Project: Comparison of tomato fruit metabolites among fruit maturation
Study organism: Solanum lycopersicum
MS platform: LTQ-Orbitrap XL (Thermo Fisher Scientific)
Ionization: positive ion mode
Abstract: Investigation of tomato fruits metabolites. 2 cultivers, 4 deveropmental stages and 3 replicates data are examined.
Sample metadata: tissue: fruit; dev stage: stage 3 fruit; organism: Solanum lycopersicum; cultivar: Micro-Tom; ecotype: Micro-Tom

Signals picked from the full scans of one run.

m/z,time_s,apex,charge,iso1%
577.870,1529,1.3e5,3,119
388.176,1529,1.2e5,-,-
325.107,1529,1.1e5,-,-
1066.585,1529,1.0e5,-,-
295.126,1529,7.5e4,-,-
266.388,1529,7.2e4,-,-
1417.747,1529,6.6e4,-,-
189.684,1529,6.5e4,-,-
189.788,1529,5.2e4,-,-
567.742,1529,5.2e4,-,-
578.459,1531,2.8e5,1,44
578.371,1531,2.5e5,-,-
526.782,1531,2.4e5,-,-
327.343,1531,2.0e5,-,-
578.514,1531,1.5e5,-,-
978.531,1531,1.4e5,-,-
578.035,1531,1.2e5,-,-
560.739,1531,1.1e5,-,-
117.673,1531,6.7e4,-,-
526.195,1531,6.5e4,-,-
198.884,1532,1.5e5,-,-
1034.638,1532,1.4e5,-,-
900.495,1532,8.7e4,-,-
456.950,1532,8.6e4,-,-
1034.382,1532,8.5e4,-,-
523.524,1532,5.6e4,-,-
579.432,1533,2.1e5,-,-
578.486,1533,1.4e5,-,-
1085.575,1533,1.2e5,-,-
1036.507,1533,7.1e4,-,-
561.758,1533,5.7e4,-,-
527.283,1534,9.8e4,-,-
575.254,1534,9.4e4,-,-
555.761,1534,9.0e4,-,-
198.121,1534,8.4e4,-,-
527.317,1534,7.1e4,-,-
370.723,1534,5.4e4,-,-
599.415,1534,5.0e4,-,-
1070.581,1534,4.9e4,-,-
548.307,1534,3.9e4,-,-
904.516,1535,2.5e5,-,-
559.756,1535,2.5e5,-,-
560.237,1535,1.3e5,-,-
577.905,1535,9.3e4,-,-
968.532,1535,6.8e4,-,-
1035.484,1535,6.5e4,-,-
530.261,1535,5.9e4,-,-
577.777,1535,4.6e4,-,-
198.873,1535,4.3e4,-,-
568.259,1535,3.7e4,-,-
539.762,1537,3.3e5,1,24
541.791,1537,1.2e5,2,79
577.976,1537,8.7e4,-,-
527.269,1537,6.7e4,-,-
545.742,1537,6.2e4,-,-
526.352,1537,5.7e4,-,-
578.567,1537,5.5e4,-,-
1034.721,1537,5.1e4,-,-
416.374,1537,4.6e4,-,-
1001.549,1537,4.1e4,2,113
460.272,1538,2.2e5,2,61
578.328,1538,8.8e4,-,-
295.087,1538,6.8e4,-,-
708.344,1538,6.1e4,-,-
707.675,1538,5.4e4,-,-
578.451,1539,2.3e5,-,-
560.258,1539,1.6e5,-,-
1034.433,1539,9.2e4,-,-
416.334,1539,9.0e4,-,-
578.246,1539,7.7e4,3,91
526.833,1539,6.3e4,-,-
578.197,1539,5.2e4,-,-
295.118,1539,5.2e4,-,-
577.958,1540,6.0e4,-,-
613.302,1541,6.3e4,2,64
577.927,1541,6.1e4,-,-
457.145,1543,9.9e4,-,-
551.768,1543,7.3e4,-,-
1092.559,1544,2.3e5,1,61
198.886,1544,5.6e4,-,-
577.947,1544,3.9e4,-,-
577.996,1545,3.8e4,-,-
474.358,1546,1.1e5,1,35
493.301,1546,4.8e4,-,-
570.276,1546,4.8e4,-,-
436.743,1548,3.7e4,-,-
541.799,1549,5.1e4,-,-
230.175,1550,1.1e5,-,-
901.480,1550,6.5e4,1,62
414.337,1550,5.4e4,1,34
212.164,1550,4.4e4,-,-
576.389,1551,3.1e5,1,33
525.286,1551,2.0e5,2,56
1032.538,1553,3.0e5,1,54
541.299,1554,8.4e4,-,-
1070.575,1556,9.1e4,1,59
680.400,1560,2.0e5,1,38
641.270,1560,4.8e4,-,-
577.291,1562,1.6e5,2,42
1136.549,1562,7.3e4,1,49
